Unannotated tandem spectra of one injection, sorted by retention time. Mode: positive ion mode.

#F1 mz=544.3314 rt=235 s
70.0732 52
110.0795 88
116.0785 75
120.0874 23
127.0938 66
129.1088 12
155.0901 100
156.0900 8
169.1412 8
183.1583 58
195.1578 10
211.1533 32
215.1453 9
217.1403 19
223.1626 25
229.1622 64
230.1597 10
233.1486 10
244.1387 8
245.1364 16
251.1608 28
279.1564 35
284.1451 10
287.1537 13
302.1600 10
326.2163 8
342.1928 9
344.1918 9
348.2136 41
349.2149 13
371.2217 11
381.7305 8
392.2394 38
399.2147 14
461.2999 34
462.3054 14

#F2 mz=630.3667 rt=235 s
70.0729 17
86.1039 9
102.0631 5
110.0780 12
120.0879 9
127.0961 5
132.1087 4
155.0882 6
183.1570 25
184.1612 5
187.1159 22
195.1197 4
197.1362 5
199.1142 6
211.1515 14
212.1117 4
215.1117 5
217.1393 13
223.1627 4
227.1140 7
229.1631 100
230.1665 12
231.1320 7
231.1697 4
244.1389 14
245.1264 11
251.1561 6
255.1224 18
259.1281 5
283.1179 14
284.1313 7
326.2143 5
342.1935 5
344.1916 4
380.1731 6
583.3351 7

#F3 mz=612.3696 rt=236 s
70.0733 20
72.0890 10
86.1039 9
120.0883 22
169.1409 9
171.1569 76
172.1597 8
195.1204 14
197.1364 16
199.1162 40
199.1521 100
200.1549 12
217.1415 22
227.1115 49
229.1263 25
229.1638 8
245.1336 33
247.1386 10
296.2072 9
298.2225 8
314.1964 8
326.1815 9
342.1910 43
343.1948 10
344.1914 67
345.1952 16
358.2234 15
427.2820 20
455.2762 42
456.2803 14
472.3048 19
486.2841 13
554.3469 8
555.3452 16
583.3375 62
584.3406 23

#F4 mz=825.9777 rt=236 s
169.1410 7
197.1366 14
199.1157 16
227.1109 35
229.1261 13
230.1221 28
244.1378 11
245.1348 7
247.1376 8
296.2063 23
298.1864 8
331.1707 22
342.1913 12
344.1917 100
345.1943 21
395.2758 15
397.2555 9
430.2397 7
454.2414 7
455.2759 15
472.2522 5
472.3030 8
486.2827 6
496.3247 10
527.2941 9
555.3423 7
583.3371 51
584.3402 17
608.3545 8
626.3657 19
627.3672 6
682.4101 5
707.4244 19
708.4238 10
725.4354 41
726.4388 17

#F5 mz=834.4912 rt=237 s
70.0730 6
169.1414 8
197.1362 14
199.1158 14
227.1107 32
229.1275 10
229.1635 13
230.1217 32
244.1379 29
245.1262 11
247.1373 8
296.2061 20
298.1854 7
326.1806 7
331.1711 21
342.1914 10
344.1918 100
345.1950 19
395.2756 14
397.2561 9
454.2405 6
455.2752 13
472.2515 6
472.3035 6
496.3264 8
527.2949 9
555.3419 6
583.3380 42
584.3402 17
608.3545 8
626.3649 17
627.3666 6
707.4222 18
708.4224 8
725.4349 44
726.4384 18

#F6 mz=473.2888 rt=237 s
70.0727 6
91.0623 9
118.0726 24
120.0867 4
145.1073 7
169.1414 6
174.1354 83
175.0967 4
175.1383 11
203.1599 5
215.1295 45
215.1454 55
216.1473 7
229.1618 7
231.1585 100
232.1622 18
243.1221 14
259.1526 50
260.1560 8
360.2018 50
361.2056 10
473.2894 9

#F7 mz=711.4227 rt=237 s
70.0734 11
86.1039 7
101.0784 5
120.0880 6
197.1367 9
199.1158 39
209.1001 5
227.1112 50
228.1149 6
229.1265 24
229.1631 5
245.1252 11
247.1373 11
296.2065 10
297.1977 8
298.1859 30
326.1812 7
342.1910 18
344.1918 100
345.1952 20
369.2595 8
395.2771 5
397.2555 38
398.2581 9
427.2820 7
454.2404 7
455.2761 18
456.2799 7
468.3292 5
472.3033 9
496.3256 38
497.3275 11
555.3423 7
583.3372 37
584.3401 14
593.3799 8

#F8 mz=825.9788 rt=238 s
70.0730 7
169.1415 9
197.1362 18
199.1156 18
227.1111 35
229.1268 13
229.1634 10
230.1221 35
244.1381 17
245.1322 9
247.1379 8
296.2062 24
298.1862 8
331.1708 23
342.1918 15
344.1915 100
345.1945 19
395.2767 13
397.2552 9
430.2396 7
454.2411 7
455.2764 16
472.2531 7
472.3040 8
496.3233 10
527.2946 9
555.3410 8
583.3380 51
584.3403 20
608.3539 8
626.3654 17
627.3655 7
707.4241 17
708.4224 9
725.4354 38
726.4385 17

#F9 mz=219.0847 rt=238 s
104.0598 11
118.0730 9
128.0420 5
128.0583 8
130.0721 100
131.0741 7
132.0521 89
144.0485 5
145.0797 9
146.0680 31
156.0538 20
157.0840 15
158.0682 22
173.0786 6
174.0625 19

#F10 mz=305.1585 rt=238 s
130.0729 70
131.0746 5
132.0518 100
133.0553 12
145.0849 6
146.0676 17
156.0520 9
157.0841 46
158.0683 98
159.0716 7
159.1016 5
172.1190 10
173.0788 15
174.0626 21
175.0949 26
185.0786 4
186.0848 6
186.1353 10
198.1369 11
202.0579 8
203.0887 9
219.0852 57
226.1299 5
243.1577 10
260.1368 4
287.1490 8

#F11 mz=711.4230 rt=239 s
70.0734 14
86.1039 12
101.0780 7
120.0876 6
169.1410 7
197.1373 11
199.1158 42
200.1195 6
217.1402 6
227.1109 52
229.1273 24
229.1632 16
230.1252 9
244.1383 7
245.1263 12
247.1369 10
296.2055 8
297.1975 7
298.1856 32
326.1800 8
342.1916 20
344.1913 100
345.1952 17
369.2600 9
397.2561 37
398.2588 9
427.2821 7
455.2757 19
456.2802 7
472.3036 8
496.3251 36
497.3286 9
555.3433 9
583.3376 35
584.3396 12
593.3791 6

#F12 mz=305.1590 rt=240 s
118.0744 5
130.0723 64
131.0764 11
132.0515 100
133.0543 12
144.0885 4
145.0862 4
146.0677 21
155.0701 5
156.0528 13
157.0839 50
158.0675 98
159.0719 8
159.0975 5
172.1197 21
173.0784 13
174.0628 29
175.0947 32
176.0986 5
185.0796 5
186.0869 8
186.1370 9
198.1366 11
201.0728 7
202.0561 7
203.0884 6
219.0846 56
220.0887 5
243.1578 9
260.1360 4
287.1449 4

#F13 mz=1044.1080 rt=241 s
245.1218 100
246.1255 11
342.1906 8
355.1710 7
373.1810 7
455.2766 11
472.3032 6
555.3420 4
583.3376 37
584.3401 12
638.3655 7
827.4479 44
828.4514 18
829.4543 5
865.4969 6
1032.6317 10
1033.6356 5

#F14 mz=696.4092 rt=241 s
70.0734 11
86.1042 10
101.0777 5
120.0883 10
141.1105 7
155.1256 10
169.1407 6
183.1203 7
195.1200 7
197.1367 7
200.1474 46
201.1513 6
215.1481 7
217.1419 9
228.1438 12
229.1599 6
245.1225 100
246.1261 11
308.2064 7
342.1912 24
343.1942 7
355.1720 5
358.2214 6
409.2557 11
427.2806 9
455.2764 20
456.2818 7
472.3050 10
486.2837 7
537.3167 6
555.3406 7
583.3365 31
584.3389 12
620.3534 9
638.3659 19
639.3669 7

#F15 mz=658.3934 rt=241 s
70.0737 25
86.1040 15
120.0887 19
126.0621 8
169.1409 17
183.1582 15
195.1211 8
197.1350 21
199.1150 15
211.1521 14
217.1394 18
227.1119 18
229.1276 7
229.1621 16
245.1225 100
246.1266 15
247.1353 7
296.2066 20
308.2050 10
342.1914 37
343.1945 11
344.1933 28
355.1723 7
358.2252 9
395.2764 10
409.2570 8
427.2807 14
455.2752 32
456.2779 9
472.3026 13
486.2816 10
537.3156 7
555.3413 9
583.3367 38
584.3383 18
638.3658 13

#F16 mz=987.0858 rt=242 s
229.1630 8
245.1221 100
246.1247 12
342.1917 9
355.1720 7
373.1832 6
455.2769 11
472.3029 7
549.2814 5
555.3430 4
583.3381 35
584.3397 12
751.4537 7
827.4479 25
828.4531 12

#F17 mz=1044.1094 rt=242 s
245.1220 100
246.1250 11
342.1916 9
355.1713 7
373.1821 7
455.2769 11
472.3043 6
486.2803 4
555.3425 4
583.3376 38
584.3401 13
638.3659 8
827.4483 42
828.4504 17
829.4534 5
865.4983 7
1032.6328 10
1033.6355 5

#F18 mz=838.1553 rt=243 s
70.0737 5
197.1363 5
226.1275 9
229.1639 4
230.1222 4
245.1224 100
246.1254 12
296.2066 6
340.1721 13
342.1913 15
344.1913 5
355.1716 6
425.2618 5
427.2799 6
453.2575 16
455.2765 17
456.2810 5
472.3043 8
537.3154 5
555.3434 5
583.3377 35
584.3418 14
620.3565 4
635.3667 6
638.3665 11
653.3765 16
654.3812 7
827.4482 17
828.4543 7
834.4941 4

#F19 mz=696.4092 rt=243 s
70.0732 20
86.1044 11
120.0885 12
155.1250 11
183.1217 7
195.1215 11
197.1359 10
200.1474 50
201.1484 7
211.1509 8
215.1485 6
217.1419 10
227.1117 7
228.1426 10
229.1632 25
244.1369 7
245.1222 100
246.1251 15
296.2097 6
308.2083 10
314.1939 7
342.1915 25
343.1956 6
344.1922 7
355.1710 8
409.2543 13
427.2816 10
455.2789 22
472.3016 13
537.3147 9
555.3395 9
583.3372 37
584.3420 15
620.3558 10
638.3651 13
639.3690 6

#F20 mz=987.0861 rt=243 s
229.1638 9
245.1222 100
246.1248 10
342.1915 10
344.1910 5
355.1709 7
356.1578 4
373.1816 6
455.2776 9
472.3042 6
583.3392 36
584.3417 12
638.3672 4
751.4510 6
827.4500 23
828.4526 11

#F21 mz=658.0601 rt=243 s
70.0735 22
86.1042 11
120.0883 15
136.0831 5
169.1415 12
183.1579 10
195.1198 9
197.1360 11
199.1166 7
211.1521 16
217.1416 14
227.1116 11
229.1640 19
244.1366 5
245.1234 100
246.1252 16
296.2078 14
308.2058 9
342.1910 30
343.1973 6
344.1905 17
355.1711 7
358.2212 8
395.2744 6
409.2553 5
427.2839 11
455.2791 25
456.2778 7
472.3019 12
486.2857 8
555.3422 10
583.3375 31
584.3387 10
620.3568 5
638.3708 10
650.4022 5

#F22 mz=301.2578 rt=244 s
71.0943 5
84.0891 100
85.1081 6
95.0939 10
129.1097 41
130.0944 81
147.1203 41
301.2555 13

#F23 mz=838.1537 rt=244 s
70.0736 8
120.0881 5
169.1412 6
197.1366 9
217.1419 5
226.1270 12
227.1108 6
229.1626 14
230.1215 9
244.1380 9
245.1220 100
246.1261 13
296.2045 8
340.1720 16
342.1905 14
344.1923 13
355.1716 6
427.2797 6
453.2580 13
454.2607 5
455.2774 18
472.3045 8
486.2822 5
537.3143 6
555.3446 6
583.3386 39
584.3389 12
635.3682 6
638.3635 11
639.3657 5
653.3768 13
654.3784 6
821.4420 10
827.4467 15
828.4498 9
834.4894 5

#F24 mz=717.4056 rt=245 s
70.0732 15
86.1040 9
120.0881 9
140.1525 9
147.0847 7
169.1416 31
183.1590 11
197.1350 10
211.1530 7
215.1472 19
217.1417 10
227.1127 11
229.1637 34
230.1224 7
244.1378 100
245.1237 63
246.1266 8
253.2365 38
281.2317 65
296.2041 8
310.1501 18
326.2193 7
342.1917 18
344.1916 16
378.2856 20
381.2246 16
409.2188 24
440.2614 20
441.2633 7
455.2758 16
477.3542 24
480.2953 7
508.2906 19
583.3369 27
584.3398 16
607.3577 6

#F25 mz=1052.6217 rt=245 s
229.1637 9
230.1222 6
245.1221 100
246.1255 12
314.1938 4
342.1892 11
344.1917 11
355.1714 8
356.1553 4
373.1809 7
427.2812 5
455.2758 12
456.2820 4
472.3030 7
555.3416 4
583.3371 49
584.3400 17
585.3411 4
638.3680 5
682.4108 4
827.4470 45
828.4505 23
829.4510 5
926.5184 6
927.5227 4
941.0320 4
941.5377 6
1032.6294 10
1033.6423 5

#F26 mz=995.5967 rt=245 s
183.1580 4
211.1514 4
229.1635 11
245.1223 100
246.1241 11
314.1920 4
326.2160 4
342.1918 10
344.1930 10
355.1717 6
373.1830 7
455.2773 11
472.3107 4
555.3453 5
583.3378 35
584.3416 14
751.4500 7
827.4490 25
828.4495 13
829.4523 5
926.5164 5
991.5665 6
992.5708 8

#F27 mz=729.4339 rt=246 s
70.0728 18
86.1042 12
120.0876 19
155.1246 15
169.1417 13
183.1212 14
195.1209 11
199.1154 30
200.1480 88
201.1503 13
217.1415 14
227.1108 48
228.1422 29
229.1273 22
229.1625 15
245.1334 24
247.1375 13
296.2061 11
308.2068 13
326.1824 10
342.1899 32
344.1920 100
345.1947 20
358.2220 13
409.2541 13
427.2819 16
455.2764 33
472.3026 18
486.2835 11
537.3166 14
555.3430 15
583.3382 75
584.3391 29
620.3544 15
638.3680 40
639.3682 11

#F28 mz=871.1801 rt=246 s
70.0732 6
197.1367 7
199.1163 15
226.1270 12
227.1112 34
229.1265 11
245.1268 7
247.1368 6
296.2054 8
326.1817 6
340.1718 22
342.1913 16
344.1913 100
345.1947 18
425.2608 8
427.2814 7
453.2568 24
454.2478 7
455.2766 19
456.2795 5
472.3032 8
486.2822 7
537.3151 8
540.2925 7
555.3412 7
583.3377 53
584.3413 16
585.3431 5
635.3651 10
636.3593 7
638.3658 17
639.3641 6
653.3755 32
654.3804 10
682.4086 6
834.4927 6

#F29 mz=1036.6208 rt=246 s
199.1159 6
227.1113 20
229.1263 6
247.1382 6
326.1819 4
342.1916 9
344.1915 100
345.1954 16
454.2399 6
455.2772 8
472.2523 9
472.3029 6
583.3381 28
584.3400 10
751.4505 8
926.5181 29
927.5243 15

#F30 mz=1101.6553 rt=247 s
199.1158 6
227.1114 18
229.1265 4
245.1228 6
247.1378 4
342.1908 6
344.1918 100
345.1949 16
454.2408 5
455.2769 7
472.2514 8
583.3381 28
584.3402 9
638.3651 5
865.4977 6
926.5187 43
927.5229 22
928.5268 7
990.5709 5
991.0718 5
1032.6315 8
1033.6324 5

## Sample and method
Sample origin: Staphylococcus aureus
MS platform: maXis
Preparation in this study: Untargeted reversed-phase C18 HRLC-MS/MS on a maXis instrument.
Sample: method: RP-C18 untargeted LC-MS/MS, maXis; medium: RPMI
Dataset: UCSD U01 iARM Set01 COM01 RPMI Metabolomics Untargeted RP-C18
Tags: UCSD U01
